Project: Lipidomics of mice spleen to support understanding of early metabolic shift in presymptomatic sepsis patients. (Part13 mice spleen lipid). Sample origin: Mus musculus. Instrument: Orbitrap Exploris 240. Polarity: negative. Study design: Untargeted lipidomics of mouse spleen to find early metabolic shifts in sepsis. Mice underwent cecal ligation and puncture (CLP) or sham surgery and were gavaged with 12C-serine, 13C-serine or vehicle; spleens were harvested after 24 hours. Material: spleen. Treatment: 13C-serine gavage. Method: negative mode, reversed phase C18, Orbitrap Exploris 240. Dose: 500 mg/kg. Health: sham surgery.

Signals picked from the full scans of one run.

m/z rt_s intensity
1319.257 849 3.4e5
1241.237 849 2.6e5
995.076 849 1.6e5
1364.213 849 1.6e5
1270.251 849 1.6e5
221.842 849 1.5e5
261.892 849 1.5e5
299.002 849 1.2e5
1284.196 849 1.2e5
215.868 849 1.1e5
1259.175 850 1.4e5
341.049 850 1.4e5
888.669 850 1.3e5
1286.195 850 1.1e5
521.083 851 2.4e5
1018.739 851 2.0e5
1143.205 851 1.9e5
1146.204 851 1.2e5
1267.228 852 6.2e5
1347.323 852 6.1e5
1190.235 852 5.1e5
1265.228 852 3.8e5
1100.195 852 3.7e5
1055.245 852 3.3e5
789.144 852 2.8e5
1146.094 852 2.5e5
299.044 852 2.4e5
514.893 852 2.4e5
790.144 852 2.3e5
969.191 852 2.2e5
791.143 852 2.1e5
1334.303 852 2.1e5
1145.097 852 2.1e5
1426.189 852 1.9e5
1417.213 852 1.6e5
758.606 852 1.6e5
1438.163 852 1.5e5
232.915 852 1.3e5
1447.201 852 1.1e5
240.059 853 6.8e5
203.087 853 6.5e5
241.056 853 6.2e5
1355.190 853 5.7e5
1025.251 853 5.1e5
1101.268 853 4.1e5
298.047 853 3.8e5
1028.251 853 3.3e5
1322.534 853 3.1e5
678.604 853 2.8e5
1099.272 853 2.7e5
1346.317 853 2.1e5
951.233 853 1.8e5
389.076 853 1.5e5
1433.320 853 1.4e5
201.071 853 1.3e5
917.649 853 1.2e5
593.122 853 1.2e5
1355.304 853 1.1e5
953.232 853 1.0e5
995.665 853 3.3e5
445.084 853 2.4e5
1435.313 853 2.3e5
1129.264 853 2.0e5
1063.652 853 1.7e5
203.074 853 1.6e5
985.636 853 1.5e5
876.680 853 1.4e5
1039.217 853 1.2e5
1474.124 853 1.0e5
1471.226 853 9.8e4
1420.246 854 6.3e5
849.661 854 2.6e5
461.116 854 2.6e5
1130.264 854 2.5e5
1418.223 854 2.1e5
989.648 854 1.4e5
507.121 854 1.4e5
893.155 855 3.5e5
221.025 855 2.5e5
1461.198 855 2.4e5
210.950 855 1.7e5
1307.186 856 6.9e5
685.543 856 5.5e5
1311.188 856 5.4e5
766.400 856 3.4e5
756.372 856 3.1e5
757.505 856 2.6e5
684.547 856 1.6e5
239.949 856 1.5e5
256.955 856 1.5e5
1428.112 856 1.4e5
1445.242 856 1.4e5
595.100 856 1.1e5
966.195 857 5.9e5
1356.190 857 4.0e5
1353.190 857 3.7e5
1253.214 857 2.4e5
876.145 857 2.1e5
875.145 857 1.9e5
1358.186 857 1.6e5
1417.148 857 1.1e5
1288.184 857 9.8e4
1415.147 857 2.0e5
1143.204 857 1.6e5
804.106 857 1.3e5
1481.144 857 9.8e4
938.685 858 9.9e4
1257.287 859 7.7e5
1278.209 859 6.1e5
1266.174 859 6.0e5
1276.212 859 4.6e5
1258.151 859 3.6e5
1256.150 859 2.0e5
1288.237 859 1.1e5
743.604 859 1.0e5
1186.326 859 9.8e4
205.840 861 1.5e5
221.842 861 1.3e5
215.868 861 1.1e5
1427.170 862 1.1e5
781.507 862 5.8e5
791.536 862 3.9e5
1357.187 862 2.5e5
1331.216 862 2.1e5
446.906 862 2.0e5
1373.173 862 1.6e5
261.892 862 1.5e5
762.581 862 1.5e5
859.524 862 1.2e5
809.453 862 1.0e5
771.479 863 6.6e5
806.595 863 3.6e5
1370.159 863 3.1e5
502.137 863 1.6e5
718.615 863 1.5e5
1413.152 863 1.3e5
1454.260 863 1.1e5
656.575 864 7.5e5
734.591 864 4.4e5
1421.176 864 3.7e5
1345.161 864 2.8e5
1344.162 864 2.0e5
493.242 864 1.9e5
299.002 864 1.4e5
263.889 864 1.2e5
341.049 864 1.2e5
924.675 864 7.5e5
873.677 864 4.1e5
992.662 864 2.7e5
1397.235 864 2.2e5
219.845 864 2.1e5
679.581 864 1.6e5
207.837 864 1.6e5
1343.161 864 1.4e5
745.463 864 1.2e5
1306.218 864 1.1e5
755.491 864 1.1e5
259.934 864 1.1e5
914.643 864 1.0e5
1225.226 865 2.1e5
1301.244 865 2.0e5
1223.226 866 1.6e5
1309.184 866 8.4e5
1488.231 866 7.7e5
1098.201 866 6.0e5
1188.251 866 5.8e5
1097.200 866 5.2e5
1187.252 866 4.7e5
1303.241 866 3.0e5
1367.150 866 2.2e5
368.889 866 1.6e5
1266.230 866 1.4e5
1443.236 866 1.1e5
644.851 866 9.9e4
1251.216 867 8.4e5
1474.207 867 7.0e5
240.058 867 6.9e5
242.943 867 6.3e5
387.097 867 5.5e5
241.056 867 5.4e5
1233.256 867 4.6e5
1421.346 867 4.5e5
378.918 867 4.5e5
965.194 867 4.4e5
203.087 867 4.3e5
1099.273 867 3.5e5
1368.150 867 3.1e5
1457.204 867 2.6e5
1174.293 867 2.2e5
298.047 867 1.9e5
1173.291 867 1.6e5
876.147 867 1.4e5
203.074 867 1.4e5
1403.234 867 1.3e5
1492.233 867 1.2e5
650.868 867 1.2e5
299.044 867 1.2e5
1409.326 868 3.4e5
310.931 868 3.3e5
1297.221 868 3.2e5
1494.262 868 2.5e5
1408.325 868 2.1e5
582.880 868 2.0e5
877.215 868 1.1e5
572.851 868 1.1e5
1340.266 868 2.6e5
1254.219 868 1.2e5
1484.235 869 6.1e5
1491.231 869 1.7e5
221.842 871 1.2e5
502.137 871 1.0e5
1382.110 872 1.7e5
261.892 872 1.5e5
1374.080 872 1.2e5
1306.205 872 1.2e5
1362.210 873 5.5e5
1361.209 873 4.0e5
1283.194 873 2.9e5
219.845 873 2.0e5
205.840 873 1.6e5
207.837 873 1.4e5
256.955 873 9.8e4
1285.194 874 4.1e5
1312.201 874 3.2e5
1367.179 874 2.0e5
711.625 874 1.7e5
686.608 874 1.2e5
694.635 874 6.1e5
684.607 874 2.1e5
685.610 874 1.5e5
1163.164 874 1.2e5
1233.257 875 5.3e5
1340.192 876 5.6e5
1331.306 876 5.5e5
1332.172 876 3.9e5
1350.233 876 3.1e5
1330.172 876 1.8e5
1027.160 876 1.4e5
668.620 876 1.1e5
748.403 876 2.1e5
1301.245 877 2.7e5
1225.227 877 2.4e5
1223.227 877 1.9e5
1324.140 877 1.2e5
697.610 879 1.4e5
670.591 879 2.5e5
965.195 879 1.0e5
680.619 880 7.9e5
1293.225 880 5.7e5
1482.344 880 1.8e5
1088.127 880 1.4e5
1254.220 880 9.8e4
297.047 881 7.6e5
225.025 881 7.2e5
1397.237 881 6.3e5
240.059 881 4.2e5
1174.290 881 3.3e5
203.087 881 2.8e5
1173.289 881 2.8e5
241.057 881 2.8e5
387.097 881 2.0e5
1495.362 881 1.9e5
203.074 881 1.3e5
1471.609 881 1.3e5
952.235 881 1.3e5
951.234 881 1.1e5
598.854 881 1.0e5
1218.135 881 7.3e5
1309.185 881 7.3e5
1311.186 881 3.6e5
300.902 881 1.1e5
746.138 882 1.3e5
743.139 884 4.1e5
1298.172 885 1.9e5
1288.281 885 1.2e5
1297.174 885 1.2e5
1306.204 885 1.1e5
1451.260 885 1.1e5
1311.206 885 2.6e5
1435.211 885 1.3e5
493.242 885 1.3e5
299.002 885 1.3e5
215.868 885 1.2e5
341.049 885 1.2e5
1499.158 885 1.0e5
713.575 886 4.2e5
784.403 886 3.1e5
1237.255 886 2.1e5
1403.236 886 1.6e5
207.837 886 1.6e5
781.562 886 1.5e5
263.889 886 1.3e5
502.138 886 1.3e5
794.432 887 2.1e5
239.949 887 1.5e5
712.577 887 1.1e5
1281.099 887 1.1e5
229.920 887 1.0e5
1278.101 887 1.7e5
221.842 887 1.4e5
1277.100 887 1.3e5
219.845 888 2.2e5
261.892 888 1.8e5
1174.290 888 1.7e5
1173.289 888 1.3e5
205.840 889 1.4e5
1301.246 889 3.1e5
1225.226 889 2.8e5
1223.227 889 2.0e5
1416.221 890 7.7e5
1405.198 890 1.3e5
875.144 890 1.2e5
1323.143 890 1.0e5
1097.201 891 3.9e5
1414.223 891 3.7e5
1405.326 891 3.6e5
1406.193 891 2.5e5
1312.210 891 2.3e5
1424.251 891 2.3e5
1442.191 891 2.0e5
1025.161 891 1.6e5
1439.194 891 1.5e5
1367.142 892 1.4e5
1088.127 892 1.3e5
1371.150 892 1.1e5
1252.217 893 4.3e5
313.078 893 8.0e5
224.027 893 5.2e5
297.047 893 4.6e5
225.025 893 4.2e5
240.059 893 1.5e5
745.137 893 1.3e5
241.057 893 1.1e5
298.047 893 1.0e5
1337.268 894 4.6e5
684.606 895 7.0e5
711.625 895 4.1e5
762.622 895 1.6e5
1440.193 896 1.8e5
207.837 897 1.6e5
221.842 897 1.2e5
502.138 897 1.1e5
1303.242 898 1.9e5
261.892 898 1.5e5
205.840 898 1.5e5
461.116 898 1.2e5
1173.290 898 1.1e5
215.868 898 1.1e5
1252.240 898 1.1e5
263.889 898 1.1e5
1241.277 898 9.8e4
1097.201 899 2.1e5
1100.200 899 1.5e5
219.845 899 1.8e5
1372.196 899 1.5e5
341.049 901 1.0e5
229.921 901 1.0e5
1490.244 903 1.1e5
743.139 904 2.6e5
696.651 904 1.4e5
697.654 904 1.0e5
239.060 905 5.7e5
313.078 905 4.2e5
224.027 905 3.4e5
297.047 905 2.8e5
225.025 905 2.8e5
1277.301 905 1.1e5
1395.932 908 1.1e5
1471.961 909 3.7e5
1421.949 910 5.8e5
207.837 910 1.6e5
205.840 910 1.5e5
215.868 910 1.1e5
1443.931 911 1.9e5
229.921 911 1.1e5
221.842 911 1.6e5
341.049 911 9.8e4
219.845 912 2.4e5
261.892 912 2.1e5
502.138 912 1.4e5
263.889 912 1.3e5
493.242 912 1.3e5
492.109 912 1.0e5
299.002 913 1.3e5
1469.947 913 5.0e5
239.060 915 4.3e5
313.078 915 2.7e5
297.047 915 1.8e5
224.027 915 2.3e5
225.025 915 1.8e5
1473.980 917 4.1e5
205.840 920 1.3e5
207.837 922 1.4e5
1423.965 924 3.0e5
1445.946 924 1.1e5
239.060 925 2.9e5
225.025 925 1.1e5
313.078 925 1.8e5
297.047 925 1.2e5
224.027 925 1.2e5
